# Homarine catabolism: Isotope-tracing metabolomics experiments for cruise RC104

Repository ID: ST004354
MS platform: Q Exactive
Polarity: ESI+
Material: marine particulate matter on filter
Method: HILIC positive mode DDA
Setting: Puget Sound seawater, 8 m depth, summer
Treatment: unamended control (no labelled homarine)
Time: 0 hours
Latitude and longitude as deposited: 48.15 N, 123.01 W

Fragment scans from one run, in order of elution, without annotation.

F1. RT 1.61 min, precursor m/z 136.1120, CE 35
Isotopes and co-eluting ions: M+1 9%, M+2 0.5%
ions <- data.frame(moz = c(121.0888, 136.1120),
  ab = c(2, 100))

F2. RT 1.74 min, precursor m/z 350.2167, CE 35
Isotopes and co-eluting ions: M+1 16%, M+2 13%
ions <- data.frame(moz = c(55.8933, 62.0274, 78.9092, 86.0970, 89.0601, 94.8850, 99.0445, 113.0598, 120.0811, 140.8735, 151.0961, 157.1333, 220.1557, 222.1019, 287.1479, 287.1645),
  ab = c(30, 34, 42, 100, 61, 33, 39, 40, 84, 36, 47, 40, 46, 34, 98, 39))

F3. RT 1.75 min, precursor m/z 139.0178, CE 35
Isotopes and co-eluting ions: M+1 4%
ions <- data.frame(moz = c(56.9655, 66.9388, 97.0652, 111.0921, 121.0397, 121.9422),
  ab = c(100, 26, 29, 32, 54, 36))

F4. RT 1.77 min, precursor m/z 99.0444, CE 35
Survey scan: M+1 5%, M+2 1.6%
ions <- data.frame(moz = c(55.0186, 58.0659, 82.0656, 99.0444),
  ab = c(69, 86, 2, 100))

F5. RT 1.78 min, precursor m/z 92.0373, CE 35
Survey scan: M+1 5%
ions <- data.frame(moz = c(50.0526, 52.0190, 65.0267, 66.0218, 78.9005, 78.9275, 78.9782, 92.0374),
  ab = c(4, 100, 21, 6, 5, 6, 5, 8))

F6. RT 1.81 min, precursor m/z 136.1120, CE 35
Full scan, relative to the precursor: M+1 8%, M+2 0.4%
ions <- data.frame(moz = c(121.0887, 136.1120),
  ab = c(2, 100))

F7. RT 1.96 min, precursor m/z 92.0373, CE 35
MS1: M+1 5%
ions <- data.frame(moz = c(52.0190, 58.0807, 65.0267, 66.9211, 73.8924, 75.9524, 92.0373),
  ab = c(100, 7, 19, 7, 8, 8, 16))

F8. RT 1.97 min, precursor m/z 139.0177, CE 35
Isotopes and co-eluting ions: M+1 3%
ions <- data.frame(moz = c(56.9655, 97.0652, 98.1215, 121.0399),
  ab = c(100, 35, 29, 57))

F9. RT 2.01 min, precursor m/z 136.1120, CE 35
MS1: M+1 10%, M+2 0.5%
ions <- data.frame(moz = c(121.0888, 136.1120),
  ab = c(2, 100))

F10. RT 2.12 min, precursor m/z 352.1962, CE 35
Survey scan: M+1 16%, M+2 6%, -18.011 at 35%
ions <- data.frame(moz = c(68.9268, 95.0860, 99.0444, 120.0810, 127.1100, 159.0916, 160.9584, 168.1104, 185.0443, 204.0111, 207.7642, 214.1130, 219.7931, 289.1270, 306.1211, 306.1410, 317.1233, 335.1350),
  ab = c(29, 37, 70, 69, 32, 74, 31, 30, 49, 30, 29, 33, 100, 48, 33, 30, 37, 37))

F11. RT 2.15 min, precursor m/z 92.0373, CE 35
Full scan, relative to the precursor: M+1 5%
ions <- data.frame(moz = c(50.0598, 52.0190, 56.0003, 62.9518, 65.0267, 66.9458, 83.0230, 87.0211, 92.0373),
  ab = c(6, 100, 7, 6, 10, 6, 6, 6, 11))

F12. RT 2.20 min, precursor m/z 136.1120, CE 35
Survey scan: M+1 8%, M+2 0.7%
ions <- data.frame(moz = c(121.0887, 136.1120),
  ab = c(2, 100))

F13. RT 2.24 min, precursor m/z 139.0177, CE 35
ions <- data.frame(moz = c(56.9656, 88.0373, 95.0861, 97.0652, 111.0555, 111.0921, 121.0399, 121.9427, 126.0606),
  ab = c(100, 27, 31, 31, 34, 53, 46, 36, 30))

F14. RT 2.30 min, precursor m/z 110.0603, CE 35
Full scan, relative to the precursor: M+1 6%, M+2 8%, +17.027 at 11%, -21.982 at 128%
ions <- data.frame(moz = c(82.0656, 110.0603),
  ab = c(2, 100))

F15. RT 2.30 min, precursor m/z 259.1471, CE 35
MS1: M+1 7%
ions <- data.frame(moz = c(57.0705, 99.0444, 105.0703, 110.9006, 121.1014, 125.0601, 133.1014, 142.9383, 143.0859, 171.0653, 171.1175, 183.0663, 185.1332, 192.1633, 199.1482, 213.1642, 217.1588, 231.1736),
  ab = c(30, 37, 34, 33, 31, 75, 41, 31, 39, 63, 42, 34, 39, 30, 55, 49, 100, 56))

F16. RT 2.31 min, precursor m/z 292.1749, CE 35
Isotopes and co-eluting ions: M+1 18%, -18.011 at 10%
ions <- data.frame(moz = c(63.8922, 99.0446, 114.0917, 200.1281, 226.7983, 226.8130, 234.0766, 257.1019, 289.8973, 292.1742),
  ab = c(31, 47, 82, 29, 27, 38, 56, 100, 39, 75))

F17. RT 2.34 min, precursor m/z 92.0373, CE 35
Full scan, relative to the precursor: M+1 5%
ions <- data.frame(moz = c(52.0190, 57.0603, 65.0268, 92.0373),
  ab = c(100, 7, 25, 9))

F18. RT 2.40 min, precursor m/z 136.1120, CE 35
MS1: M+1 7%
ions <- data.frame(moz = c(121.0887, 136.1121),
  ab = c(2, 100))

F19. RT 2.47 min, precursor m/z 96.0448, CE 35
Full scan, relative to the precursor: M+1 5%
ions <- data.frame(moz = c(68.0502, 79.0548, 81.0579, 96.0448),
  ab = c(2, 1, 1, 100))

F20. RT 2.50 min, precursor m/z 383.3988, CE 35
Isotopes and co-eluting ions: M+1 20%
ions <- data.frame(moz = c(59.0637, 69.0708, 69.9414, 79.0967, 128.9532, 161.0455, 170.9375, 177.1481, 185.9790, 193.1336, 205.9221, 226.8040, 250.7516, 304.3722, 313.1757, 365.2060),
  ab = c(18, 17, 16, 16, 32, 17, 17, 18, 19, 100, 18, 24, 20, 21, 46, 25))

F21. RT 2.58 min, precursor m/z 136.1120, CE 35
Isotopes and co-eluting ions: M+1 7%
ions <- data.frame(moz = c(121.0887, 136.1121),
  ab = c(2, 100))

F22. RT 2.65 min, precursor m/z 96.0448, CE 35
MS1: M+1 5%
ions <- data.frame(moz = c(68.0502, 81.0579, 96.0448),
  ab = c(2, 1, 100))

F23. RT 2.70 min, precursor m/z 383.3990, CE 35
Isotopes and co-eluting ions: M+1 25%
ions <- data.frame(moz = c(58.9970, 58.9988, 69.0705, 75.0593, 77.9182, 81.9295, 99.8639, 128.9533, 145.0856, 155.0372, 165.1380, 166.8769, 179.0679, 193.1332, 313.1758),
  ab = c(15, 13, 16, 14, 16, 15, 16, 35, 16, 13, 22, 16, 14, 100, 41))

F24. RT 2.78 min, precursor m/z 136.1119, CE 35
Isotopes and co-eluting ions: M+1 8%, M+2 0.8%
ions <- data.frame(moz = c(121.0888, 136.1121),
  ab = c(2, 100))

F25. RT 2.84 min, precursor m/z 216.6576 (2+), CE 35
ions <- data.frame(moz = c(57.0706, 95.0494, 96.0527, 105.0450, 111.0442, 114.0915, 129.0543, 142.9962, 143.0022, 143.0049, 143.9996, 155.0700, 160.0229, 160.0295, 161.0261, 173.0806, 265.9722, 309.8008),
  ab = c(25, 58, 16, 26, 30, 15, 23, 100, 14, 16, 39, 52, 86, 20, 29, 44, 14, 13))

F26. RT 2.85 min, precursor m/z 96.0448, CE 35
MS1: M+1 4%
ions <- data.frame(moz = c(68.0501, 81.0578, 96.0448),
  ab = c(2, 1, 100))

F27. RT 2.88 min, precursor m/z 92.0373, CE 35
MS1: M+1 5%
ions <- data.frame(moz = c(52.0190, 59.0587, 65.0267, 66.0221, 88.9545, 92.0376),
  ab = c(100, 9, 25, 8, 8, 12))

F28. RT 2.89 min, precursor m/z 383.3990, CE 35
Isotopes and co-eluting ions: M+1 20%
ions <- data.frame(moz = c(52.0386, 81.0009, 84.8829, 90.8698, 115.8631, 145.0854, 150.1497, 165.1384, 176.1251, 193.1336, 215.7909, 285.7328, 313.1759, 364.8656, 365.8670),
  ab = c(11, 14, 12, 12, 11, 13, 12, 15, 12, 71, 100, 13, 27, 14, 12))

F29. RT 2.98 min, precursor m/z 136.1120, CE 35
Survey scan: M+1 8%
ions <- data.frame(moz = c(121.0889, 136.1121),
  ab = c(1, 100))

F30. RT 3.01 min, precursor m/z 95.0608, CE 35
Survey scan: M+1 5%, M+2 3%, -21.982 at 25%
ions <- data.frame(moz = c(53.9983, 54.0346, 67.0550, 68.0503, 70.8850, 72.0286, 95.0609),
  ab = c(11, 18, 12, 9, 4, 31, 100))

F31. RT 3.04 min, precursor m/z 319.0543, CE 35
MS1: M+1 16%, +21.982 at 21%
ions <- data.frame(moz = c(68.9243, 81.0704, 120.1594, 123.0748, 126.8425, 144.9931, 234.0769, 255.8027, 314.1071),
  ab = c(4, 8, 4, 4, 5, 24, 100, 5, 6))

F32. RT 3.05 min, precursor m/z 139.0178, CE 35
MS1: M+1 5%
ions <- data.frame(moz = c(56.9656, 66.0996, 93.0451, 121.0398, 121.9425),
  ab = c(40, 8, 8, 100, 15))

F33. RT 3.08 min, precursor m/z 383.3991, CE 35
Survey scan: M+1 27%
ions <- data.frame(moz = c(62.9824, 69.0984, 95.0861, 128.9534, 193.1335, 194.1361, 196.0594, 219.0406, 313.1755, 365.2079),
  ab = c(17, 16, 17, 19, 100, 16, 15, 70, 25, 23))

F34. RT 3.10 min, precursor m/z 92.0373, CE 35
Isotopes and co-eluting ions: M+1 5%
ions <- data.frame(moz = c(50.5405, 51.1226, 52.0190, 57.6016, 63.2812, 64.6264, 65.0267, 72.1324, 82.3765, 84.6267, 90.2468, 92.0372),
  ab = c(7, 6, 100, 10, 8, 9, 22, 10, 8, 7, 10, 9))

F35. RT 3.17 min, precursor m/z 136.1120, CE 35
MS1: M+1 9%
ions <- data.frame(moz = c(121.0888, 136.1121),
  ab = c(2, 100))

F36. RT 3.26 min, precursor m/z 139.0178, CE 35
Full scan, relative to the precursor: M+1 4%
ions <- data.frame(moz = c(56.9655, 63.9126, 90.9554, 93.0456, 121.0398, 121.9424, 132.1237),
  ab = c(10, 3, 3, 3, 100, 5, 3))

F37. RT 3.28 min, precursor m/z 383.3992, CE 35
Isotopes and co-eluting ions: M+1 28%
ions <- data.frame(moz = c(61.9299, 81.0707, 128.9533, 145.0864, 166.8568, 193.1334, 207.2074, 217.1761, 313.1756, 365.2062, 379.2396),
  ab = c(11, 12, 16, 13, 15, 100, 12, 80, 26, 19, 18))

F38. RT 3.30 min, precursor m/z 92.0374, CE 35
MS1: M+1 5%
ions <- data.frame(moz = c(52.0189, 65.0267, 66.0220, 92.0374),
  ab = c(100, 28, 9, 19))

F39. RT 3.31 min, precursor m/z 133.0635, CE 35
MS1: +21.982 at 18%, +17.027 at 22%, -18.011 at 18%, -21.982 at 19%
ions <- data.frame(moz = c(52.0427, 58.9636, 88.0220, 105.0704, 109.9736),
  ab = c(57, 63, 100, 67, 79))

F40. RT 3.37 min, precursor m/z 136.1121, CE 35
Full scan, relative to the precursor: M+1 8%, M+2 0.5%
ions <- data.frame(moz = c(121.0888, 136.1120),
  ab = c(2, 100))

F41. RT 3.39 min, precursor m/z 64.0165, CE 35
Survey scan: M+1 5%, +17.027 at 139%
ions <- data.frame(moz = c(53.0109, 60.5054, 60.8916, 62.0652, 64.0188),
  ab = c(50, 48, 43, 42, 100))

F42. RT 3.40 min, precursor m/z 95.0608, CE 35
ions <- data.frame(moz = c(53.9982, 54.0346, 67.0550, 68.0503, 72.0285, 77.9927, 95.0608),
  ab = c(10, 32, 14, 13, 24, 8, 100))

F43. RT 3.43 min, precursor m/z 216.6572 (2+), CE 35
ions <- data.frame(moz = c(57.0706, 67.4220, 76.8262, 89.0604, 95.0497, 105.0452, 112.5377, 123.6252, 129.7863, 130.3367, 142.9963, 143.9998, 155.0701, 160.0229, 161.0264, 161.0965, 173.0815, 318.1490),
  ab = c(16, 14, 11, 13, 47, 19, 12, 11, 12, 12, 100, 29, 30, 60, 28, 19, 38, 13))

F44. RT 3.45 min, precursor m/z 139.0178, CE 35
ions <- data.frame(moz = c(56.9656, 93.0452, 121.0398),
  ab = c(9, 4, 100))

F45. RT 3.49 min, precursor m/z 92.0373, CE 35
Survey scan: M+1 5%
ions <- data.frame(moz = c(52.0190, 65.0267, 72.7351, 75.1496, 78.2473, 92.0375),
  ab = c(100, 25, 7, 6, 7, 12))

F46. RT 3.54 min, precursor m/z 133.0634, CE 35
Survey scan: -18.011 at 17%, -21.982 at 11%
ions <- data.frame(moz = c(57.0303, 100.0168, 105.0701),
  ab = c(64, 70, 100))

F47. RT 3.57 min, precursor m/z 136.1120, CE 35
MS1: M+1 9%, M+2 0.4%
ions <- data.frame(moz = c(121.0888, 136.1120),
  ab = c(2, 100))

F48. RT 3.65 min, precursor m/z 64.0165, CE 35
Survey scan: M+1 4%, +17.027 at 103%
ions <- data.frame(moz = c(51.4608, 56.8584, 64.0189),
  ab = c(50, 66, 100))

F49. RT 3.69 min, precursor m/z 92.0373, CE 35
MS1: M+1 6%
ions <- data.frame(moz = c(52.0190, 65.0267, 66.0220, 69.9458, 69.9695, 92.0374),
  ab = c(100, 20, 8, 8, 7, 14))

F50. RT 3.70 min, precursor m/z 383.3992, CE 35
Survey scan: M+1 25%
ions <- data.frame(moz = c(96.0569, 105.8986, 165.1385, 193.1332, 199.1140, 209.2029, 217.7936, 313.1743, 365.2053, 373.7713, 379.2875),
  ab = c(16, 13, 24, 100, 14, 15, 66, 33, 20, 15, 17))

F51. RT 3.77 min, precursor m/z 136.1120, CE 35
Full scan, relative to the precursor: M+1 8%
ions <- data.frame(moz = c(121.0888, 136.1120),
  ab = c(2, 100))

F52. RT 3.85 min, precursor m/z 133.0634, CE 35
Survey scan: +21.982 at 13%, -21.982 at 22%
ions <- data.frame(moz = c(55.9445, 72.0853, 109.9492, 133.0641),
  ab = c(77, 72, 82, 100))

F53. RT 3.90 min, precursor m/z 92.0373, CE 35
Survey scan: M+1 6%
ions <- data.frame(moz = c(52.0190, 65.0267, 78.9304, 80.0951, 92.0374),
  ab = c(100, 18, 7, 8, 21))

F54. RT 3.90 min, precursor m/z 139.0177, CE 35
ions <- data.frame(moz = c(56.9656, 93.0451, 121.0398),
  ab = c(5, 2, 100))

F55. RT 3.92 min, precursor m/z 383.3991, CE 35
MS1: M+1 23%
ions <- data.frame(moz = c(102.0341, 107.0198, 128.9538, 151.1004, 154.0922, 184.9894, 193.1334, 218.7626, 265.0656, 275.0134, 313.1754, 316.8089, 344.0227, 364.8654, 365.2082, 379.1946),
  ab = c(17, 17, 31, 15, 17, 17, 100, 81, 17, 18, 31, 18, 21, 30, 29, 17))

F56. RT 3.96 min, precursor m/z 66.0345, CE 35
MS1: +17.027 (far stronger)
ions <- data.frame(moz = c(57.6339, 57.7688, 59.2963, 61.2927, 61.3426, 63.9028, 66.0346),
  ab = c(3, 3, 3, 3, 3, 3, 100))

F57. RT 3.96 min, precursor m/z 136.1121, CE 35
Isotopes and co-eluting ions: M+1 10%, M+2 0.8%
ions <- data.frame(moz = c(121.0888, 136.1121),
  ab = c(2, 100))

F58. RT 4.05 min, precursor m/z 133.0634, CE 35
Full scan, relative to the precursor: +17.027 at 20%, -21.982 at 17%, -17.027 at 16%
ions <- data.frame(moz = c(52.2434, 53.7408, 54.0935, 56.3581, 60.1166, 62.2853, 64.9280, 65.4840, 69.3617, 69.3983, 72.2556, 75.5327, 85.8251, 88.0220, 100.1612, 103.2180),
  ab = c(84, 96, 82, 91, 85, 74, 83, 77, 86, 99, 86, 84, 78, 100, 78, 84))

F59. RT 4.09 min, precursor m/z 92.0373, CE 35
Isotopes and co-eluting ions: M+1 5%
ions <- data.frame(moz = c(51.0765, 52.0190, 65.0267, 74.0670, 75.0633, 92.0373),
  ab = c(8, 100, 23, 8, 8, 15))

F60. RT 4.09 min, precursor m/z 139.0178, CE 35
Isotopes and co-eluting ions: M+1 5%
ions <- data.frame(moz = c(50.0169, 56.9655, 58.9154, 62.0216, 72.0564, 93.0453, 94.9334, 108.9053, 111.0557, 111.0922, 116.0019, 121.0398, 121.9425),
  ab = c(3, 11, 2, 2, 2, 4, 2, 2, 3, 3, 3, 100, 4))
